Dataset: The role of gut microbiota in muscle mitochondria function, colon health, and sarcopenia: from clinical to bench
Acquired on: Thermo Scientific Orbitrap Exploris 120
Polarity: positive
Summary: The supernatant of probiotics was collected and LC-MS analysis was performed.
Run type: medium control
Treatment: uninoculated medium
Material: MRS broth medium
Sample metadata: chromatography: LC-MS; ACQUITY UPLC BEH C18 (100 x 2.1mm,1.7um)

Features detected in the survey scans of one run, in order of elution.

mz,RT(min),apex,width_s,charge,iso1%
773.4,4.16,8.2e5,5,-,-
630.3,4.16,7.3e5,3,-,-
289.2,4.16,7.1e5,4,-,-
657.3,4.16,6.8e5,7,1,30
395.7,4.16,6.7e5,3,-,-
440.7,4.16,6.6e5,3,-,-
761.8,4.16,6.5e5,3,-,-
221.6,4.16,6.1e5,3,-,-
716.8,4.16,6.1e5,3,-,-
1143.6,4.16,5.7e5,3,1,64
733.3,4.16,5.5e5,5,1,57
801.4,4.17,2.1e6,3,-,-
372.2,4.17,1.5e6,3,-,-
543.2,4.17,1.5e6,3,-,-
509.3,4.17,1.3e6,3,1,22
409.2,4.17,9.1e5,3,-,-
552.2,4.17,8.2e5,5,-,-
555.2,4.17,5.7e5,5,-,-
324.1,4.18,2.2e6,5,1,11
420.2,4.18,1.1e6,4,-,-
415.2,4.18,8.8e5,3,-,-
445.2,4.18,7.4e5,3,-,-
304.1,4.18,6.7e5,5,-,-
376.2,4.18,6.1e5,6,-,-
994.5,4.18,5.5e5,5,1,37
581.8,4.19,5.5e6,3,1,26
661.3,4.19,4.9e6,4,1,35
582.3,4.19,3.8e6,3,-,-
625.8,4.19,1.8e6,5,1,26
790.4,4.19,9.3e5,4,-,-
1022.5,4.19,9.2e5,4,1,58
112.1,4.19,8.5e5,4,-,-
574.8,4.19,6.3e5,3,-,-
618.8,4.19,5.8e5,3,-,-
416.2,4.20,2.6e6,3,1,17
683.3,4.20,2.1e6,7,-,-
518.2,4.20,1.7e6,7,-,-
447.2,4.20,1.5e6,3,-,-
499.1,4.20,1.1e6,3,1,45
488.8,4.20,7.1e5,5,-,-
858.4,4.20,6.7e5,7,1,32
286.2,4.20,6.5e5,3,-,-
489.3,4.20,6.1e5,5,-,-
918.4,4.20,5.5e5,4,1,63
536.3,4.20,5.3e5,8,-,-
695.3,4.20,5.2e5,8,-,-
783.4,4.21,4.4e6,3,1,43
392.2,4.21,1.5e6,4,1,12
639.3,4.21,1.2e6,6,-,-
322.2,4.21,1.2e6,4,-,-
500.8,4.21,8.9e5,7,-,-
702.3,4.21,8.4e5,3,1,32
835.4,4.21,7.2e5,8,1,56
641.8,4.21,6.3e5,4,-,-
392.7,4.21,5.8e5,5,-,-
248.2,4.22,4.0e6,3,-,-
334.2,4.22,2.0e6,4,-,-
285.2,4.22,1.9e6,5,-,-
500.3,4.22,1.8e6,5,1,21
455.7,4.22,1.6e6,4,-,-
544.3,4.22,1.6e6,4,1,30
152.1,4.22,1.2e6,4,-,-
465.3,4.22,1.1e6,4,-,-
456.2,4.22,1.1e6,3,-,-
608.3,4.22,1.0e6,4,1,26
260.2,4.22,9.0e5,4,-,-
334.7,4.22,8.8e5,3,-,-
361.2,4.22,8.6e5,4,-,-
616.3,4.22,8.5e5,4,1,35
809.4,4.22,7.1e5,5,-,-
656.8,4.22,6.5e5,4,-,-
809.9,4.22,6.2e5,4,1,31
800.9,4.22,6.1e5,3,-,-
610.3,4.23,7.0e6,7,1,35
364.1,4.23,4.7e6,4,1,12
367.1,4.23,4.2e6,4,1,16
234.1,4.23,4.0e6,3,-,-
387.2,4.23,2.2e6,3,1,42
471.3,4.23,2.0e6,6,-,-
774.4,4.23,1.5e6,5,1,43
290.1,4.23,1.5e6,3,-,-
632.3,4.23,1.2e6,5,-,-
474.2,4.23,1.1e6,5,1,20
451.7,4.23,1.0e6,4,-,-
656.3,4.23,8.9e5,5,-,-
397.1,4.23,8.6e5,5,-,-
731.3,4.23,8.1e5,3,1,38
908.4,4.23,8.1e5,6,1,53
420.7,4.23,7.8e5,3,-,-
551.3,4.23,7.1e5,6,-,-
853.9,4.23,6.4e5,5,-,-
861.4,4.23,5.8e5,3,-,-
675.3,4.23,5.3e5,4,1,39
321.2,4.24,5.6e6,3,-,-
788.4,4.24,3.1e6,3,1,43
687.3,4.24,2.5e6,3,1,29
313.7,4.24,2.1e6,4,-,-
321.7,4.24,1.8e6,4,-,-
469.2,4.24,1.0e6,3,1,29
902.5,4.24,7.7e5,3,1,36
504.3,4.24,6.1e5,3,-,-
701.4,4.24,5.8e5,3,-,-
487.2,4.24,5.7e5,3,-,-
313.2,4.26,6.9e6,4,1,6
780.4,4.26,3.7e6,4,1,46
472.2,4.26,1.0e6,5,-,-
999.5,4.26,9.5e5,5,1,48
613.8,4.26,8.5e5,6,1,31
71.3,4.26,6.9e5,3,-,-
239.1,4.26,5.8e5,5,-,-
408.2,4.27,6.9e6,3,1,19
216.1,4.27,5.0e6,5,1,10
303.2,4.27,3.7e6,3,-,-
261.2,4.27,2.3e6,3,-,-
628.8,4.27,1.8e6,3,-,-
414.2,4.27,1.5e6,4,-,-
629.3,4.27,1.3e6,3,-,-
720.3,4.27,1.3e6,4,1,41
238.0,4.27,1.3e6,3,-,-
1010.5,4.27,1.1e6,3,1,51
840.4,4.27,1.0e6,4,1,39
895.4,4.27,9.3e5,4,1,49
805.4,4.27,8.1e5,5,-,-
805.9,4.27,6.7e5,4,-,-
926.4,4.27,6.7e5,3,1,53
614.3,4.27,5.9e5,6,-,-
842.4,4.27,5.6e5,4,-,-
457.3,4.27,5.2e5,4,-,-
304.2,4.28,4.4e6,3,-,-
349.1,4.28,3.6e6,3,-,-
271.2,4.28,2.3e6,5,-,-
517.2,4.28,1.3e6,3,-,-
353.1,4.28,1.2e6,3,-,-
403.7,4.28,1.0e6,4,-,-
709.9,4.28,8.3e5,3,1,32
570.3,4.28,7.6e5,9,1,48
424.2,4.28,7.4e5,4,-,-
386.2,4.28,7.3e5,5,-,-
495.3,4.28,6.8e5,4,-,-
460.2,4.28,6.4e5,3,-,-
517.7,4.28,6.2e5,3,-,-
347.2,4.29,2.7e6,3,-,-
610.8,4.29,2.3e6,4,1,21
867.4,4.29,2.2e6,4,1,43
580.3,4.29,1.9e6,3,1,17
718.4,4.29,1.7e6,4,1,32
402.2,4.29,1.4e6,3,-,-
346.2,4.29,1.4e6,4,-,-
580.8,4.29,1.3e6,3,-,-
577.2,4.29,9.8e5,3,-,-
584.2,4.29,8.2e5,3,-,-
654.1,4.29,5.3e5,4,-,-
277.1,4.30,7.6e6,3,1,14
446.7,4.30,6.9e6,4,1,15
601.3,4.30,4.0e6,4,1,27
447.2,4.30,3.2e6,4,-,-
722.3,4.30,3.0e6,3,1,35
601.8,4.30,2.9e6,4,-,-
743.4,4.30,2.2e6,3,1,41
619.3,4.30,2.1e6,3,-,-
684.3,4.30,1.8e6,3,1,29
619.8,4.30,1.4e6,3,-,-
882.4,4.30,1.1e6,3,1,45
746.4,4.30,1.0e6,5,1,33
621.8,4.30,7.4e5,5,-,-
255.1,4.30,7.0e5,6,-,-
772.3,4.30,6.9e5,6,-,-
519.2,4.30,6.6e5,4,-,-
705.3,4.30,6.1e5,3,-,-
631.3,4.31,3.6e6,3,1,38
690.4,4.31,3.2e6,3,1,35
712.4,4.31,2.0e6,3,1,40
938.4,4.31,1.7e6,3,1,51
806.4,4.31,1.6e6,3,1,36
427.2,4.31,1.5e6,5,-,-
684.9,4.31,1.0e6,4,-,-
649.8,4.31,7.6e5,3,-,-
767.4,4.31,7.3e5,4,-,-
427.7,4.31,6.9e5,6,-,-
670.3,4.31,6.9e5,3,-,-
305.2,4.31,5.7e5,5,-,-
1096.5,4.31,5.4e5,3,-,-
377.2,4.31,5.3e5,5,-,-
796.4,4.31,5.3e5,4,1,71
356.7,4.32,1.8e6,5,-,-
257.1,4.32,1.0e6,3,-,-
983.4,4.32,7.5e5,3,-,-
357.2,4.32,6.4e5,5,-,-
376.2,4.32,5.4e5,5,-,-
83.5,4.32,5.4e5,3,-,-
272.2,4.33,4.3e6,3,-,-
462.2,4.33,4.1e6,4,1,21
851.9,4.33,3.1e6,5,1,40
852.4,4.33,2.6e6,4,1,75
548.3,4.33,1.3e6,7,-,-
397.7,4.33,1.3e6,3,-,-
616.3,4.33,7.7e5,3,-,-
854.9,4.33,7.3e5,5,1,22
398.2,4.33,6.7e5,3,-,-
406.2,4.33,6.7e5,3,-,-
956.5,4.33,6.4e5,4,1,58
957.0,4.33,6.3e5,3,-,-
503.3,4.33,6.2e5,3,-,-
380.2,4.35,7.0e6,3,1,16
782.4,4.35,6.7e6,3,1,20
562.3,4.35,4.2e6,3,1,30
544.3,4.35,2.0e6,4,-,-
851.4,4.35,1.9e6,4,-,-
620.3,4.35,1.6e6,3,1,30
263.1,4.35,1.6e6,4,-,-
309.2,4.35,1.3e6,3,-,-
736.3,4.35,1.2e6,4,1,27
620.8,4.35,1.1e6,3,-,-
843.9,4.35,9.9e5,5,-,-
404.7,4.35,5.8e5,5,-,-
793.4,4.35,5.7e5,3,-,-
455.7,4.35,5.4e5,3,-,-
136.6,4.35,5.2e5,4,-,-
524.8,4.36,4.8e6,4,1,21
275.0,4.36,4.0e6,4,-,-
289.1,4.36,3.1e6,5,1,32
299.7,4.36,2.7e6,3,-,-
525.3,4.36,2.5e6,4,-,-
438.2,4.36,2.4e6,3,-,-
256.0,4.36,2.1e6,4,-,-
452.2,4.36,1.7e6,3,-,-
813.4,4.36,1.6e6,3,1,35
932.5,4.36,1.6e6,4,1,58
843.4,4.36,1.4e6,3,1,48
374.2,4.36,1.4e6,3,-,-
274.0,4.36,1.3e6,4,-,-
516.3,4.36,1.3e6,3,-,-
409.0,4.36,1.0e6,3,-,-
530.3,4.36,9.6e5,4,1,27
483.2,4.36,9.5e5,4,-,-
475.2,4.36,8.3e5,4,-,-
473.7,4.36,7.5e5,5,-,-
245.1,4.36,7.1e5,5,-,-
316.1,4.36,5.9e5,4,-,-
985.5,4.36,5.8e5,4,-,-
516.8,4.36,5.8e5,3,-,-
237.6,4.36,5.6e5,4,-,-
234.1,4.37,4.6e6,8,-,-
276.1,4.37,3.5e6,9,-,-
280.1,4.37,3.2e6,15,1,13
662.8,4.37,3.1e6,4,1,26
328.1,4.37,2.7e6,11,-,-
456.2,4.37,2.5e6,3,1,16
252.1,4.37,2.5e6,7,-,-
220.1,4.37,2.0e6,5,1,9
663.3,4.37,2.0e6,5,1,11
262.1,4.37,1.7e6,12,-,-
505.0,4.37,1.6e6,3,1,28
235.1,4.37,1.6e6,9,-,-
310.1,4.37,1.5e6,8,-,-
456.7,4.37,1.4e6,5,-,-
473.2,4.37,1.3e6,5,-,-
513.3,4.37,1.3e6,6,1,24
466.7,4.37,1.3e6,4,-,-
488.7,4.37,1.1e6,3,-,-
842.9,4.37,1.0e6,5,-,-
268.1,4.37,9.5e5,7,-,-
354.0,4.37,9.4e5,5,-,-
178.1,4.37,9.2e5,5,-,-
148.1,4.37,8.5e5,5,-,-
192.1,4.37,7.4e5,8,-,-
748.4,4.37,7.2e5,5,-,-
985.0,4.37,7.2e5,3,1,54
165.1,4.37,6.7e5,6,-,-
467.2,4.37,5.9e5,8,-,-
294.2,4.38,7.6e6,17,-,-
259.1,4.38,7.3e6,5,1,13
247.1,4.38,5.8e6,4,1,8
638.3,4.38,2.6e6,3,-,-
243.1,4.38,2.2e6,5,-,-
282.1,4.38,1.9e6,8,-,-
411.0,4.38,1.8e6,4,1,15
638.8,4.38,1.4e6,3,-,-
210.1,4.38,1.1e6,4,-,-
994.4,4.38,1.0e6,3,1,39
331.0,4.38,1.0e6,5,-,-
589.3,4.38,9.0e5,4,1,44
709.9,4.38,8.7e5,4,-,-
250.1,4.38,8.1e5,5,-,-
752.9,4.38,7.9e5,4,-,-
513.8,4.38,7.2e5,5,-,-
357.9,4.38,7.1e5,6,-,-
264.1,4.38,7.0e5,9,-,-
589.8,4.38,6.9e5,4,-,-
511.2,4.38,6.7e5,3,-,-
361.2,4.39,6.2e6,3,1,17
408.2,4.39,2.0e6,3,1,18
293.1,4.39,1.9e6,7,-,-
414.9,4.39,1.4e6,5,-,-
320.1,4.39,1.3e6,3,-,-
629.8,4.39,1.2e6,3,-,-
275.2,4.39,9.3e5,5,-,-
602.8,4.39,6.7e5,5,-,-
508.9,4.39,5.6e5,3,-,-
954.4,4.40,5.4e6,3,1,51
385.2,4.40,4.0e6,5,-,-
682.3,4.40,2.2e6,5,1,35
629.3,4.40,2.2e6,3,-,-
204.1,4.40,2.2e6,6,-,-
349.1,4.40,2.1e6,6,1,14
769.4,4.40,2.0e6,4,1,47
319.2,4.40,1.6e6,7,-,-
682.8,4.40,1.6e6,4,-,-
385.7,4.40,1.4e6,5,-,-
538.3,4.40,1.4e6,4,1,23
219.1,4.40,1.3e6,3,-,-
789.3,4.40,1.1e6,3,1,29
477.7,4.40,9.3e5,3,-,-
457.7,4.40,8.8e5,4,-,-
538.8,4.40,6.6e5,5,-,-
748.9,4.40,5.3e5,3,1,40
466.2,4.41,2.8e6,3,-,-
432.7,4.41,2.6e6,5,-,-
404.2,4.41,1.9e6,3,1,21
295.2,4.41,1.8e6,7,-,-
358.7,4.41,1.2e6,5,1,23
765.4,4.41,1.0e6,3,1,38
533.3,4.41,8.4e5,4,-,-
391.2,4.41,7.5e5,3,-,-
765.9,4.41,6.7e5,4,-,-
722.9,4.41,5.7e5,5,-,-
867.9,4.41,5.6e5,6,-,-
950.5,4.41,5.4e5,4,-,-
931.9,4.41,5.3e5,5,-,-
301.1,4.41,5.2e5,5,-,-
342.2,4.42,4.6e6,4,-,-
478.3,4.42,3.1e6,3,1,13
478.8,4.42,1.5e6,3,-,-
359.2,4.42,9.5e5,3,-,-
710.9,4.42,8.1e5,4,-,-
545.3,4.42,8.1e5,4,-,-
932.9,4.42,8.0e5,11,1,46
636.3,4.42,6.3e5,3,1,57
787.4,4.42,6.2e5,4,1,41
701.8,4.42,6.0e5,4,-,-
753.8,4.42,5.8e5,5,-,-
545.8,4.42,5.6e5,4,-,-
504.3,4.42,5.5e5,7,-,-
394.2,4.43,7.5e6,3,1,16
534.3,4.43,2.7e6,5,1,26
732.8,4.43,2.1e6,3,1,30
329.2,4.43,2.1e6,5,1,15
410.2,4.43,2.0e6,4,1,22
662.3,4.43,1.8e6,3,-,-
509.2,4.43,1.8e6,3,1,28
448.2,4.43,1.5e6,5,1,19
491.2,4.43,1.4e6,3,1,26
440.2,4.43,1.3e6,4,-,-
635.8,4.43,1.1e6,4,-,-
657.8,4.43,1.1e6,3,-,-
630.1,4.43,1.1e6,5,-,-
701.3,4.43,6.0e5,4,-,-
761.3,4.43,6.0e5,3,-,-
790.9,4.45,2.1e6,3,1,43
791.4,4.45,1.8e6,3,-,-
733.3,4.45,1.6e6,3,-,-
666.8,4.45,1.4e6,4,-,-
508.3,4.45,1.3e6,4,-,-
716.4,4.45,1.3e6,4,-,-
667.3,4.45,9.7e5,5,-,-
534.8,4.45,8.9e5,6,-,-
767.4,4.45,8.3e5,3,1,45
796.8,4.45,7.8e5,3,-,-
658.3,4.45,7.2e5,4,-,-
596.8,4.45,7.0e5,4,1,28
419.2,4.45,7.0e5,4,-,-
797.3,4.45,6.9e5,4,1,37
562.8,4.45,5.9e5,3,-,-
741.8,4.45,5.7e5,2,-,-
767.9,4.45,5.6e5,3,-,-
508.8,4.45,5.6e5,6,-,-
261.2,4.45,5.3e5,4,-,-
639.8,4.46,6.1e6,4,-,-
631.8,4.46,5.4e6,3,-,-
249.1,4.46,3.2e6,5,-,-
471.2,4.46,2.2e6,5,-,-
355.2,4.46,1.9e6,3,-,-
424.2,4.46,1.5e6,3,1,29
605.8,4.46,1.5e6,3,-,-
702.3,4.46,1.2e6,4,1,37
606.3,4.46,9.4e5,4,-,-
756.4,4.46,9.0e5,6,1,42
437.7,4.46,7.1e5,4,-,-
689.3,4.46,6.7e5,6,-,-
843.4,4.46,6.6e5,3,-,-
249.6,4.46,6.5e5,5,-,-
756.9,4.46,6.5e5,6,1,38
939.9,4.46,6.2e5,5,-,-
355.7,4.46,6.2e5,3,-,-
335.2,4.47,2.8e6,3,-,-
838.9,4.47,2.4e6,4,1,54
610.3,4.47,2.0e6,3,1,28
839.4,4.47,2.0e6,5,1,38
646.3,4.47,1.8e6,3,1,30
594.3,4.47,1.6e6,4,1,50
